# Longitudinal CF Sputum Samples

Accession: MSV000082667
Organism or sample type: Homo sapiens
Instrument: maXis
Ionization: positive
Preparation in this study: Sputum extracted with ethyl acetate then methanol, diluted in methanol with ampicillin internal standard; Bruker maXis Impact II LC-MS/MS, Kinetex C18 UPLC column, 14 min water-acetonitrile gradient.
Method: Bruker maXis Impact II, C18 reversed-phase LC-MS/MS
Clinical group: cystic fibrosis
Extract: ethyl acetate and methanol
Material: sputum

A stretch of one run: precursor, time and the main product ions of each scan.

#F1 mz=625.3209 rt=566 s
393.9713 5
455.9905 7
475.9973 4
477.9881 7
540.0074 14
558.0127 5
622.0302 100
623.0341 25

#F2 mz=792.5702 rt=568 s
95.0822 7
109.0984 4
184.0719 100
185.0735 12
339.2906 8
341.3068 5
352.2865 6
605.5508 61
606.5548 33
607.5590 7

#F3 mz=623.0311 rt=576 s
123.0385 23
177.0895 16
393.9734 29
415.9728 27
455.9867 20
475.9948 22
477.9903 55
540.0070 100
558.0167 30
623.0319 72

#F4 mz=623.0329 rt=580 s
123.0371 32
223.1002 21
323.1499 23
331.9532 22
455.9937 28
475.9950 48
477.9900 41
540.0090 95
558.0189 48
623.0338 100

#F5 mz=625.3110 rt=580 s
123.0366 7
475.9959 8
477.9879 7
540.0074 20
541.0078 5
558.0159 5
622.0305 100
623.0317 27

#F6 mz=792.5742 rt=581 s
95.0816 5
184.0724 100
185.0751 11
265.2512 5
339.2889 4
341.3087 5
352.2814 5
605.5525 49
606.5533 20
607.5599 6

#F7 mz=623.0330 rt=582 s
123.0391 29
184.0709 20
237.1090 21
393.9685 23
455.9883 20
475.9937 36
477.9914 32
540.0084 93
558.0162 34
623.0280 100

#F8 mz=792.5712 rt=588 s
184.0720 100
185.0756 11
186.0774 5
265.2547 5
339.2896 5
352.2866 5
605.5521 41
606.5553 17

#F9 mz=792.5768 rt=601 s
184.0719 100
185.0760 15
186.0782 6
605.5514 28
606.5560 14

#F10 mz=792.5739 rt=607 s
184.0721 100
185.0755 13
186.0761 5
352.2867 4
605.5514 30
606.5537 12

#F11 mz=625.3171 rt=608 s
181.0849 6
309.1304 5
325.1640 5
393.9683 5
475.9988 7
477.9887 7
540.0067 19
558.0161 9
622.0308 100
623.0375 21

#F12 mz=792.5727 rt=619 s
184.0723 100
185.0755 13
186.0768 8
605.5516 22
606.5534 9

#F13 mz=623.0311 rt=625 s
123.0383 38
323.1492 23
393.9716 26
413.9805 32
455.9919 32
475.9958 35
477.9869 26
540.0035 100
558.0161 38
623.0328 96

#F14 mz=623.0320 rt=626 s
123.0371 16
193.0831 18
323.1485 17
393.9762 26
455.9837 18
475.9906 34
477.9881 47
540.0085 100
558.0201 39
623.0335 89

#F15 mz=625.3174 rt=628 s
123.0384 8
193.0834 6
325.1637 8
475.9920 5
477.9900 9
540.0063 17
541.0038 8
558.0234 5
622.0297 100
623.0304 21

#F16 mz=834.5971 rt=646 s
146.9807 9
184.0724 100
185.0740 5
236.2352 15
264.2679 16
492.4778 5
651.5363 7
652.5400 5

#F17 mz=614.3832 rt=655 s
137.0550 9
138.0529 65
168.0638 16
181.0816 11
204.0854 8
209.0780 8
252.2689 14
264.2694 100
265.2736 17
282.2792 17

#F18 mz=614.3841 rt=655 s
126.0521 14
138.0525 68
168.0641 18
181.0786 11
204.0863 12
252.2683 10
264.2687 100
265.2704 28
282.2807 12
520.5122 15

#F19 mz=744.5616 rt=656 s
95.0820 4
184.0721 100
601.5170 5
603.5345 19
604.5382 9
605.5519 13
606.5508 5

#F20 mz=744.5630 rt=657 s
124.9973 4
137.0542 5
184.0730 100
185.0766 8
601.5215 6
603.5392 20
604.5359 13
605.5493 17

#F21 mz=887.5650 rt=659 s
123.0387 14
137.0539 9
181.0806 11
184.0717 100
193.0803 8
283.0152 9
341.3054 27
627.5400 51
628.5443 33
629.5349 13

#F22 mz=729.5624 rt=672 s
109.0992 7
124.9987 6
179.0629 6
184.0715 100
292.2928 6
323.1443 6
339.2903 58
340.2968 17
390.2794 12
591.5697 8

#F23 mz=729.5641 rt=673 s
121.0975 6
123.0380 8
135.1143 6
184.0722 100
185.0759 8
292.3002 6
329.1610 6
339.2915 62
340.2914 13
390.2779 6

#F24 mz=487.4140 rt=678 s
123.0368 11
123.0807 6
139.0727 5
177.0890 5
181.0824 7
195.1014 7
209.0758 6
239.1257 4
485.3926 11
487.4127 100

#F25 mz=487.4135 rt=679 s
123.0398 10
139.0728 7
181.0812 8
195.0961 7
207.0987 6
237.1078 6
267.1232 5
431.3440 5
485.3967 12
487.4129 100

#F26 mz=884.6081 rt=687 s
137.0550 3
184.0722 39
195.1010 3
279.1248 3
341.3070 8
365.1032 3
469.2365 3
627.5375 15
628.5392 6
884.6074 100

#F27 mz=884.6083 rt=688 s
97.0625 3
123.0379 6
177.0879 3
184.0734 41
251.1263 4
283.0155 4
341.3044 4
627.5358 14
628.5354 6
884.6072 100

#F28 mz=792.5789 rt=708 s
95.0810 5
146.9802 11
184.0721 100
185.0754 11
265.2540 6
352.2874 8
603.5353 5
605.5512 58
606.5529 18
733.5102 6

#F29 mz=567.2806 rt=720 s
123.0383 21
137.0553 17
193.0788 12
209.0769 13
282.2803 100
283.2798 13
299.3083 16
310.3121 55
311.3138 24
327.3385 23

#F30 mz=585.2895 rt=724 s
123.0388 100
137.0547 54
181.0822 73
183.0607 48
193.0814 52
209.0783 59
223.0928 53
237.1069 81
251.0872 60
279.1205 68
